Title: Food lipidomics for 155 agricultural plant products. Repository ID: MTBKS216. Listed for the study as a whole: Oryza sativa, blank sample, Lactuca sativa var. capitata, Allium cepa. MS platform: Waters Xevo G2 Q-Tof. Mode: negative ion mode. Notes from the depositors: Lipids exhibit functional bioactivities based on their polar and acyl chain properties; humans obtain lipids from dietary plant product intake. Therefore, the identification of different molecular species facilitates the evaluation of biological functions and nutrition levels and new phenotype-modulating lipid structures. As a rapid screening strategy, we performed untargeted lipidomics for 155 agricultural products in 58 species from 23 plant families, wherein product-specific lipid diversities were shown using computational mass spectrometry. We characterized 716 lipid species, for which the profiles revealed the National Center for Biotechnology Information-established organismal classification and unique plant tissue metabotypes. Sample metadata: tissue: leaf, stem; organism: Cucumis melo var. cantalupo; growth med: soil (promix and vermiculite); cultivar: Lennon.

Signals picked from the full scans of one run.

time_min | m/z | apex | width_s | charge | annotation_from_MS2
0.14 | 197.8093 | 1.1e3 | 3 | - |
0.17 | 176.8452 | 1.0e3 | 2 | - |
0.17 | 221.8440 | 9.0e2 | 10 | - |
0.20 | 195.8126 | 7.7e2 | 3 | - |
0.22 | 178.8424 | 1.3e3 | 1 | - |
0.23 | 146.9650 | 1.2e3 | 3 | - |
0.25 | 755.1834 | 1.0e4 | 8 | 1 |
0.25 | 609.1469 | 5.2e3 | 8 | 1 |
0.25 | 739.1877 | 4.1e3 | 5 | 1 |
0.25 | 447.0948 | 4.0e3 | 7 | - |
0.25 | 594.1545 | 2.2e3 | 5 | 1 |
0.25 | 786.1892 | 8.9e2 | 4 | 1 |
0.25 | 753.1650 | 8.7e2 | 7 | - |
0.26 | 563.2133 | 1.1e4 | 4 | 1 |
0.26 | 549.2334 | 3.4e3 | 5 | 1 |
0.26 | 547.2192 | 3.3e3 | 5 | - |
0.26 | 577.2287 | 2.7e3 | 7 | - |
0.26 | 545.2035 | 1.6e3 | 4 | 1 |
0.26 | 179.0564 | 1.2e3 | 4 | - |
0.28 | 112.9881 | 3.6e3 | 5 | 1 |
0.28 | 769.1864 | 2.1e3 | 6 | - |
0.28 | 431.1000 | 1.7e3 | 6 | 1 |
0.28 | 129.0204 | 1.0e3 | 6 | - |
0.28 | 219.0514 | 8.4e2 | 3 | - |
0.30 | 173.0098 | 8.2e3 | 4 | 1 |
0.30 | 142.9987 | 5.6e3 | 4 | - |
0.30 | 341.0900 | 2.0e3 | 2 | - |
0.31 | 448.0979 | 1.2e3 | 7 | - |
0.31 | 100.9331 | 9.8e2 | 10 | - |
0.31 | 158.9765 | 9.4e2 | 8 | - |
0.32 | 771.1779 | 4.6e3 | 10 | 1 |
0.32 | 176.8438 | 1.5e3 | 10 | - |
0.34 | 180.8401 | 1.1e3 | 8 | - |
0.35 | 765.3711 | 7.6e3 | 9 | 1 |
0.35 | 178.8421 | 2.0e3 | 18 | - |
0.36 | 782.3609 | 3.5e3 | 5 | 1 |
0.36 | 755.3404 | 1.0e3 | 6 | - |
0.40 | 603.3195 | 6.0e3 | 10 | 1 |
0.40 | 132.8677 | 8.2e2 | 4 | - |
0.41 | 134.8664 | 7.9e2 | 2 | - |
0.42 | 620.3117 | 1.7e3 | 9 | - |
0.62 | 771.1856 | 1.2e3 | 3 | - |
0.66 | 221.8433 | 1.0e3 | 7 | - |
0.68 | 178.8403 | 1.3e3 | 3 | - |
0.70 | 219.8465 | 1.4e3 | 16 | 1 |
0.73 | 180.8412 | 8.5e2 | 6 | - |
0.74 | 771.1730 | 9.4e2 | 5 | - |
0.76 | 219.8447 | 1.1e3 | 8 | - |
0.85 | 178.8414 | 1.4e3 | 10 | - |
0.87 | 197.8048 | 9.6e2 | 4 | - |
0.88 | 178.8421 | 1.6e3 | 29 | - |
0.96 | 221.8422 | 9.2e2 | 4 | - |
1.00 | 219.8463 | 1.3e3 | 13 | - |
1.01 | 197.8075 | 9.5e2 | 9 | - |
1.01 | 197.8096 | 7.5e2 | 8 | - |
1.02 | 180.8390 | 8.8e2 | 5 | - |
1.08 | 221.8447 | 8.5e2 | 2 | - |
1.10 | 180.8420 | 9.0e2 | 4 | - |
1.11 | 221.8431 | 1.0e3 | 16 | - |
1.19 | 195.8111 | 1.0e3 | 4 | - |
1.21 | 293.2143 | 1.0e3 | 5 | - |
1.21 | 176.8436 | 9.6e2 | 17 | - |
1.27 | 100.9336 | 8.2e2 | 7 | - |
1.34 | 311.1715 | 7.6e2 | 3 | 1 |
1.37 | 195.8105 | 8.2e2 | 4 | - |
1.37 | 197.8107 | 7.8e2 | 2 | - |
1.46 | 257.8205 | 8.0e2 | 3 | - |
1.47 | 221.8432 | 1.1e3 | 21 | - |
1.48 | 219.8463 | 1.4e3 | 5 | - |
1.52 | 197.8083 | 9.5e2 | 15 | - |
1.53 | 219.8438 | 1.0e3 | 2 | - |
1.56 | 559.3095 | 1.1e3 | 4 | - |
1.56 | 325.1891 | 9.4e2 | 3 | - |
1.57 | 219.8471 | 1.4e3 | 8 | - |
1.57 | 325.1838 | 1.1e3 | 4 | - |
1.57 | 195.8114 | 8.7e2 | 11 | - |
1.58 | 178.8425 | 1.7e3 | 11 | - |
1.58 | 109.0412 | 8.3e2 | 10 | - |
1.59 | 221.8407 | 9.1e2 | 3 | - |
1.60 | 176.8445 | 1.1e3 | 12 | - |
1.65 | 180.8389 | 8.3e2 | 6 | - |
1.67 | 476.2800 | 1.0e3 | 4 | - |
1.67 | 221.8428 | 8.3e2 | 8 | - |
1.75 | 476.2818 | 1.0e3 | 2 | 1 |
1.76 | 176.8425 | 8.2e2 | 3 | - |
1.76 | 255.8250 | 8.1e2 | 11 | - |
1.80 | 219.8453 | 1.2e3 | 13 | - |
1.81 | 339.2011 | 8.8e2 | 5 | - |
1.82 | 221.8451 | 9.0e2 | 4 | - |
1.83 | 485.2847 | 1.1e4 | 4 | 1 |
1.85 | 769.4363 | 1.1e3 | 5 | - |
1.87 | 221.8434 | 9.0e2 | 18 | - |
1.88 | 257.8177 | 7.6e2 | 1 | - |
1.89 | 178.8455 | 1.3e3 | 5 | - |
1.89 | 739.4348 | 8.2e2 | 2 | - |
1.90 | 775.4055 | 8.0e2 | 4 | - |
1.90 | 721.4173 | 8.0e2 | 3 | 1 |
1.91 | 176.8395 | 1.0e3 | 3 | - |
1.91 | 802.4288 | 8.9e2 | 3 | - |
1.91 | 785.4335 | 7.9e2 | 4 | - |
1.93 | 540.3310 | 1.1e3 | 4 | - |
1.93 | 195.8116 | 1.0e3 | 20 | - |
1.95 | 453.2835 | 1.1e3 | 4 | - |
1.96 | 176.8412 | 8.2e2 | 2 | - |
1.97 | 452.2803 | 3.2e3 | 4 | - |
1.97 | 999.5518 | 9.2e2 | 3 | - |
2.00 | 176.8445 | 1.6e3 | 5 | - |
2.06 | 219.8463 | 1.2e3 | 12 | - |
2.10 | 180.8413 | 8.2e2 | 10 | - |
2.16 | 821.5084 | 1.4e3 | 4 | - |
2.18 | 493.2917 | 2.6e3 | 6 | 1 |
2.18 | 837.5004 | 2.2e3 | 3 | 1 |
2.19 | 610.3747 | 1.1e4 | 5 | 1 |
2.19 | 493.2974 | 2.1e3 | 5 | 1 |
2.19 | 627.3671 | 8.4e2 | 5 | - |
2.20 | 611.3763 | 3.0e3 | 5 | 1 |
2.20 | 550.3524 | 1.2e3 | 5 | 1 |
2.25 | 257.8203 | 8.1e2 | 3 | - |
2.27 | 180.8392 | 8.7e2 | 9 | - |
2.28 | 176.8438 | 9.2e2 | 7 | - |
2.29 | 109.0415 | 8.9e2 | 1 | - |
2.31 | 197.8090 | 1.3e3 | 7 | - |
2.31 | 158.9751 | 9.4e2 | 9 | - |
2.32 | 610.3690 | 1.1e3 | 3 | - |
2.32 | 221.8410 | 7.6e2 | 4 | - |
2.33 | 219.8459 | 1.1e3 | 4 | - |
2.35 | 770.4409 | 9.6e2 | 3 | - |
2.35 | 753.4455 | 2.2e3 | 3 | 1 |
2.36 | 221.8445 | 7.6e2 | 3 | - |
2.39 | 158.9755 | 1.1e3 | 12 | - |
2.39 | 100.9333 | 1.7e3 | 12 | - |
2.39 | 221.8412 | 8.6e2 | 4 | - |
2.41 | 277.2172 | 8.1e3 | 3 | 1 |
2.41 | 176.8430 | 9.6e2 | 16 | - |
2.41 | 782.4378 | 8.1e2 | 4 | - |
2.42 | 765.4468 | 1.5e3 | 4 | 1 |
2.46 | 645.4153 | 4.0e3 | 2 | 1 |
2.50 | 197.8056 | 9.8e2 | 3 | - |
2.51 | 219.8419 | 1.5e3 | 3 | - |
2.51 | 221.8430 | 7.6e2 | 7 | - |
2.52 | 197.8085 | 1.4e3 | 9 | - |
2.54 | 669.4525 | 8.0e2 | 10 | - |
2.56 | 646.4202 | 8.7e2 | 3 | - |
2.56 | 669.4447 | 7.7e2 | 6 | - |
2.58 | 219.8456 | 1.0e3 | 6 | - |
2.61 | 176.8441 | 9.9e2 | 7 | - |
2.63 | 851.5163 | 1.2e3 | 4 | 1 |
2.64 | 868.5116 | 1.3e3 | 3 | 1 |
2.64 | 857.4882 | 7.6e2 | 2 | - |
2.65 | 867.5095 | 8.7e2 | 5 | - |
2.68 | 219.8441 | 8.9e2 | 7 | - |
2.69 | 158.9762 | 1.2e3 | 7 | - |
2.69 | 280.2358 | 1.0e3 | 2 | - |
2.70 | 279.2332 | 3.8e3 | 3 | 1 |
2.72 | 1004.5413 | 1.5e3 | 3 | - |
2.73 | 1005.5427 | 1.5e3 | 3 | 1 |
2.73 | 949.5547 | 7.5e2 | 2 | - |
2.73 | 1003.5389 | 2.4e3 | 3 | - |
2.74 | 1030.5561 | 1.9e3 | 2 | 1 |
2.74 | 967.5629 | 4.9e3 | 4 | 1 |
2.74 | 1013.5685 | 3.3e3 | 4 | 1 |
2.74 | 951.5622 | 1.1e3 | 2 | 1 |
2.75 | 987.5501 | 8.6e2 | 4 | - |
2.75 | 995.5611 | 8.0e2 | 2 | - |
2.75 | 997.5748 | 2.1e3 | 4 | 1 |
2.75 | 1065.5340 | 8.8e2 | 4 | 1 |
2.79 | 848.4894 | 1.1e3 | 2 | - |
2.79 | 967.5722 | 8.9e2 | 2 | - |
2.79 | 219.8442 | 7.7e2 | 3 | - |
2.79 | 847.4891 | 2.1e3 | 3 | 1 |
2.80 | 773.4575 | 9.9e2 | 2 | - |
2.81 | 831.4928 | 1.8e3 | 3 | 1 |
2.81 | 760.4747 | 1.5e3 | 3 | 1 |
2.81 | 195.8109 | 1.2e3 | 20 | - |
2.81 | 829.4757 | 1.1e3 | 2 | 1 |
2.81 | 757.4639 | 9.1e2 | 3 | - |
2.83 | 918.5716 | 9.0e2 | 4 | 1 |
2.85 | 219.8442 | 8.8e2 | 6 | - |
2.86 | 856.5417 | 9.6e2 | 3 | - |
2.87 | 945.5829 | 8.6e2 | 1 | - |
2.88 | 176.8422 | 1.1e3 | 14 | - |
2.89 | 944.5889 | 1.7e3 | 5 | 1 |
2.90 | 255.2332 | 2.3e3 | 2 | - |
2.91 | 856.5337 | 9.2e3 | 4 | 1 |
2.92 | 840.5330 | 1.0e3 | 4 | 1 |
2.96 | 868.5053 | 4.5e3 | 5 | 1 |
2.97 | 851.5168 | 1.4e4 | 4 | 1 |
2.97 | 805.5112 | 7.6e3 | 4 | 1 |
2.97 | 841.4887 | 4.6e3 | 4 | 1 |
2.97 | 965.4970 | 1.6e3 | 4 | 1 |
2.97 | 903.4779 | 1.0e3 | 5 | 1 |
2.97 | 513.3076 | 7.6e2 | 4 | - |
2.99 | 835.5210 | 1.0e4 | 4 | 1 |
2.99 | 789.5125 | 3.1e3 | 3 | 1 |
2.99 | 787.4995 | 2.8e3 | 4 | - |
2.99 | 827.4877 | 1.3e3 | 3 | - |
2.99 | 158.9761 | 1.1e3 | 18 | - |
2.99 | 949.4907 | 9.2e2 | 4 | - |
3.01 | 826.4936 | 1.1e3 | 5 | - |
3.01 | 833.4984 | 9.9e2 | 5 | - |
3.02 | 617.4054 | 4.5e3 | 4 | 1 |
3.02 | 281.2474 | 8.6e2 | 5 | - |
3.06 | 946.6036 | 1.5e3 | 5 | 1 |
3.06 | 870.5492 | 1.7e3 | 4 | 1 |
3.06 | 197.8089 | 1.1e3 | 8 | - |
3.09 | 945.5780 | 9.6e2 | 4 | - |
3.09 | 843.5531 | 8.6e2 | 2 | - |
3.09 | 858.5506 | 8.2e3 | 4 | 1 |
3.10 | 842.5614 | 9.1e2 | 7 | - |
3.10 | 197.8117 | 8.2e2 | 4 | - |
3.14 | 619.4229 | 2.0e4 | 4 | 1 |
3.14 | 609.3948 | 4.8e3 | 5 | 1 |
3.14 | 636.4144 | 1.2e3 | 4 | - |
3.15 | 734.4757 | 2.8e3 | 3 | - |
3.15 | 836.5350 | 8.4e2 | 4 | - |
3.17 | 744.4820 | 9.3e2 | 3 | - |
3.20 | 922.6044 | 1.4e3 | 7 | - |
3.22 | 837.4840 | 1.1e5 | 4 | 1 |
3.22 | 935.4513 | 1.4e3 | 2 | - |
3.23 | 607.4222 | 3.9e3 | 4 | 1 |
3.24 | 834.5519 | 2.1e4 | 5 | - |
3.24 | 853.4869 | 6.4e3 | 5 | 1 |
3.24 | 836.5551 | 3.1e3 | 4 | - |
3.24 | 787.4701 | 2.4e3 | 5 | 1 |
3.26 | 818.5556 | 2.1e3 | 8 | 1 |
3.26 | 872.5664 | 1.1e3 | 5 | 1 |
3.27 | 619.4233 | 1.1e4 | 4 | 1 |
3.27 | 953.5525 | 4.4e3 | 4 | - |
3.27 | 763.4513 | 2.3e3 | 4 | - |
3.27 | 764.4709 | 9.4e2 | 4 | - |
3.30 | 860.5798 | 1.1e3 | 3 | - |
3.32 | 813.4854 | 6.0e3 | 5 | 1 |
3.33 | 736.4958 | 5.1e3 | 3 | 1 |
3.33 | 176.8439 | 1.1e3 | 19 | - |
3.33 | 633.4362 | 8.9e2 | 3 | - |
3.34 | 765.4749 | 4.1e3 | 3 | 1 |
3.36 | 621.4391 | 2.9e4 | 5 | 1 |
3.36 | 611.4110 | 4.6e3 | 4 | - |
3.36 | 613.4084 | 2.3e3 | 4 | 1 |
3.36 | 283.2660 | 1.9e3 | 3 | 1 |
3.36 | 638.4318 | 1.2e3 | 3 | 1 |
3.37 | 848.5692 | 4.2e3 | 5 | 1 |
3.37 | 1143.6419 | 1.3e3 | 6 | - |
3.39 | 801.4816 | 3.7e3 | 4 | - |
3.40 | 839.5009 | 2.8e4 | 4 | 1 |
3.40 | 967.5727 | 4.2e3 | 5 | 1 |
3.40 | 979.5709 | 8.1e2 | 7 | 1 |
3.42 | 855.5055 | 8.8e3 | 4 | 1 | PI 36:5, C45H77O13P [M-H]-
3.46 | 813.4851 | 4.1e3 | 4 | 1 |
3.46 | 816.5363 | 2.9e3 | 3 | 1 |
3.46 | 945.5366 | 1.2e3 | 3 | 1 |
3.46 | 827.5022 | 9.4e2 | 3 | - |
3.46 | 635.4565 | 9.0e2 | 3 | - |
3.46 | 955.5670 | 3.0e3 | 4 | 1 |
3.46 | 789.4905 | 9.1e2 | 5 | 1 |
3.46 | 197.8089 | 7.9e2 | 6 | - |
3.47 | 829.4922 | 1.4e3 | 2 | - |
3.47 | 100.9316 | 1.4e3 | 6 | - |
3.47 | 109.0408 | 9.7e2 | 14 | - |
3.48 | 865.5165 | 5.8e3 | 2 | 1 |
3.48 | 669.4500 | 9.2e2 | 8 | - |
3.48 | 997.5611 | 8.6e2 | 2 | - |
3.48 | 738.5112 | 3.7e3 | 3 | 1 |
3.48 | 800.5443 | 2.1e3 | 3 | 1 |
3.48 | 180.8402 | 8.4e2 | 12 | - |
3.49 | 705.4534 | 7.5e3 | 5 | - | *OCC(COP(=O)(O)OC)O* with * = 2 chains, 36:6 in total, C40H67O8P [M-H]-
3.49 | 767.4929 | 8.5e2 | 8 | - |
3.51 | 815.4997 | 2.2e5 | 6 | 1 |
3.51 | 792.5023 | 1.8e3 | 10 | - |
3.51 | 971.5497 | 1.2e3 | 6 | - |
3.55 | 981.5807 | 2.4e5 | 7 | 1 |
3.55 | 831.5033 | 2.9e4 | 6 | 1 | PI 34:3, C43H77O13P [M-H]-
3.55 | 935.5757 | 1.5e4 | 9 | 1 |
3.55 | 995.5963 | 7.8e3 | 7 | 1 |
3.55 | 998.5714 | 3.7e3 | 5 | 1 |
3.55 | 1095.5579 | 1.8e3 | 7 | 1 |
3.58 | 741.4720 | 4.4e4 | 9 | 1 |
3.58 | 842.5192 | 1.0e4 | 6 | 1 |
3.61 | 822.5290 | 4.7e4 | 6 | 1 | PC 36:6, C44H76NO8P [M+HCOO]-
3.61 | 791.5021 | 3.4e3 | 11 | - |
3.65 | 743.4876 | 4.2e4 | 9 | 1 | PG 34:3, C40H73O10P [M-H]-
3.65 | 734.4764 | 2.0e4 | 5 | 1 | PE 36:6, C41H70NO8P [M-H]-
3.65 | 805.5112 | 6.4e3 | 11 | - |
3.65 | 717.4756 | 1.3e3 | 5 | - |
3.65 | 772.5174 | 9.1e2 | 9 | - |
3.67 | 756.4851 | 9.8e2 | 11 | - |
3.70 | 817.5150 | 1.5e4 | 7 | - |
3.70 | 707.4687 | 1.3e4 | 7 | 1 | C40H68O8P-
3.70 | 984.5982 | 6.9e3 | 7 | - |
3.70 | 845.5146 | 8.7e2 | 19 | - |
3.73 | 1487.9696 | 2.7e3 | 9 | - |
3.73 | 798.5325 | 1.5e3 | 11 | 1 |
3.73 | 1580.0196 | 1.2e3 | 11 | - |
3.76 | 681.4526 | 9.1e2 | 13 | - |
3.79 | 819.5288 | 9.3e5 | 7 | 1 |
3.79 | 759.5474 | 4.0e4 | 7 | 1 |
3.79 | 836.5208 | 1.1e4 | 6 | 1 |
3.79 | 834.5455 | 1.1e4 | 11 | - |
3.79 | 773.5231 | 1.1e4 | 7 | - |
3.79 | 714.5429 | 3.4e3 | 9 | - |
3.79 | 1599.0685 | 3.2e3 | 6 | - |
3.79 | 933.5068 | 3.0e3 | 6 | - |
3.79 | 776.5388 | 1.5e3 | 9 | - |
3.79 | 797.5578 | 1.2e3 | 6 | - |
3.79 | 847.5332 | 8.3e2 | 9 | - |
3.82 | 793.5170 | 3.2e4 | 8 | 1 | SQDG 32:0, C41H78O12S [M-H]-
3.82 | 824.5481 | 1.8e4 | 8 | 1 | PC 36:5, C44H78NO8P [M+HCOO]-
3.82 | 843.5317 | 1.6e4 | 8 | 1 |
3.82 | 736.4935 | 1.4e4 | 6 | - |
3.82 | 1520.0302 | 2.5e3 | 10 | 1 |
3.82 | 1460.0120 | 1.8e3 | 12 | - |
3.86 | 683.4672 | 1.6e4 | 8 | - | *OCC(COP(=O)(O)OC)O* with * = 2 chains, 34:3 in total, C38H69O8P [M-H]-
3.86 | 961.6020 | 1.3e4 | 10 | - |
3.86 | 1494.0140 | 3.7e3 | 6 | 1 |
3.86 | 859.5390 | 3.4e3 | 8 | - |
3.89 | 959.5969 | 6.6e4 | 6 | - |
3.89 | 719.4879 | 5.0e4 | 8 | 1 |
3.89 | 913.5908 | 4.2e3 | 8 | - |
3.89 | 710.4839 | 2.3e3 | 8 | - |
3.89 | 949.5690 | 7.7e2 | 10 | - |
3.92 | 985.6139 | 7.1e3 | 8 | - |
3.92 | 1492.0116 | 3.3e3 | 10 | - |
3.95 | 800.5471 | 7.8e4 | 12 | 1 | PC 34:3, C42H78NO8P [M+HCOO]-
3.95 | 745.5034 | 4.0e4 | 8 | 1 | PG 34:2, C40H75O10P [M-H]-
3.95 | 721.5049 | 3.3e4 | 6 | 1 | PG 32:0, C38H75O10P [M-H]-
3.95 | 1468.0231 | 3.2e3 | 10 | 1 |
3.98 | 712.4946 | 8.9e4 | 6 | 1 | PE 34:3, C39H72NO8P [M-H]-
3.98 | 1489.0441 | 2.9e3 | 19 | - |
3.98 | 1425.9994 | 2.8e3 | 6 | 1 |
3.98 | 383.3537 | 2.3e3 | 8 | - |
3.98 | 1499.0539 | 1.9e3 | 10 | 1 |
4.02 | 821.5445 | 2.3e4 | 6 | 1 |
4.02 | 826.5626 | 2.0e4 | 10 | 1 |
4.02 | 838.5371 | 2.4e3 | 12 | - |
4.02 | 1494.0527 | 1.6e3 | 8 | - |
4.02 | 1525.0685 | 1.4e3 | 18 | - |
4.05 | 747.5195 | 2.0e4 | 8 | 1 | PG 34:1, C40H77O10P [M-H]-
4.05 | 738.5094 | 1.3e4 | 10 | 1 | PE 36:4, C41H74NO8P [M-H]-
4.05 | 685.4834 | 1.3e4 | 8 | 1 | C38H70O8P-
4.05 | 733.5056 | 1.7e3 | 6 | 1 |
4.05 | 862.5544 | 1.4e3 | 7 | - |
4.08 | 962.6134 | 3.5e3 | 5 | - |
4.08 | 659.4676 | 1.5e3 | 11 | 1 |
4.08 | 688.4944 | 1.2e3 | 8 | - |
4.11 | 847.5621 | 5.1e3 | 4 | - |
4.11 | 776.5452 | 1.3e3 | 6 | - |
4.11 | 849.5665 | 9.1e2 | 13 | 1 |
4.11 | 817.5482 | 8.1e2 | 9 | - |
4.13 | 764.5232 | 1.7e3 | 7 | - |
4.13 | 852.5804 | 1.1e3 | 8 | 1 |
4.14 | 773.5361 | 9.9e2 | 12 | - |
4.16 | 814.5395 | 4.5e3 | 5 | - |
4.16 | 871.5595 | 1.1e3 | 4 | 1 |
4.16 | 1556.1217 | 1.1e3 | 5 | - |
4.17 | 802.5626 | 4.4e4 | 8 | 1 |
4.17 | 797.5448 | 3.0e4 | 5 | 1 |
4.17 | 787.5181 | 3.0e3 | 10 | 1 |
4.17 | 711.4988 | 2.1e3 | 10 | - |
4.17 | 1561.1243 | 1.6e3 | 7 | 1 |
4.22 | 714.5096 | 6.8e4 | 6 | 1 | PE 34:2, C39H74NO8P [M-H]-
4.22 | 747.5203 | 3.3e4 | 7 | 1 | PG 34:1, C40H77O10P [M-H]-
4.22 | 1430.0238 | 2.4e3 | 5 | - |
4.22 | 1472.0723 | 2.3e3 | 7 | 1 |
4.22 | 1464.0483 | 1.6e3 | 8 | - |
4.22 | 1463.0328 | 1.0e3 | 7 | - |
4.22 | 1465.0338 | 8.6e2 | 7 | - |
4.25 | 823.5596 | 1.1e4 | 6 | 1 |
4.25 | 987.6311 | 3.8e3 | 7 | - |
4.25 | 937.6128 | 1.7e3 | 8 | - |
4.27 | 840.5507 | 2.3e3 | 6 | 1 |
4.27 | 687.4990 | 1.2e3 | 9 | - |
4.29 | 792.5231 | 9.9e2 | 8 | - |
4.31 | 749.5335 | 2.3e4 | 6 | 1 | PG 34:0, C40H79O10P [M-H]-
4.31 | 560.4822 | 3.1e3 | 6 | - |
4.31 | 176.8441 | 1.3e3 | 29 | - |
4.33 | 963.6321 | 1.6e3 | 6 | - |
4.33 | 849.5806 | 1.6e3 | 7 | - |
4.35 | 180.8396 | 1.4e3 | 9 | - |
4.35 | 845.5648 | 9.2e2 | 4 | 1 |
4.39 | 828.5780 | 1.9e4 | 9 | 1 |
4.39 | 740.5263 | 1.3e4 | 6 | 1 | PE 36:3, C41H76NO8P [M-H]-
4.39 | 817.5735 | 1.1e3 | 6 | - |
4.39 | 818.5491 | 9.7e2 | 10 | 1 |
4.40 | 799.5598 | 5.0e3 | 5 | - |
4.42 | 411.3872 | 6.4e3 | 4 | 1 | C26H51O3-
4.42 | 816.5582 | 2.0e3 | 5 | - |
4.42 | 713.5122 | 1.7e3 | 6 | - |
4.46 | 805.5811 | 2.1e3 | 14 | - |
4.47 | 968.5102 | 6.5e3 | 8 | 1 |
4.47 | 716.5247 | 2.1e3 | 5 | 1 |
4.47 | 1317.9023 | 2.0e3 | 4 | 1 |
4.47 | 944.4874 | 1.2e3 | 8 | - |
4.49 | 951.5141 | 3.4e5 | 5 | 1 |
4.49 | 965.5306 | 8.1e3 | 6 | 1 |
4.49 | 197.8094 | 1.5e3 | 6 | - |
4.49 | 195.8128 | 8.1e2 | 8 | - |
4.51 | 941.4908 | 2.2e3 | 8 | 1 |
4.51 | 1001.5414 | 1.0e3 | 8 | - |
4.51 | 1003.5457 | 7.5e2 | 9 | - |
4.53 | 1065.4918 | 5.8e3 | 8 | 1 |
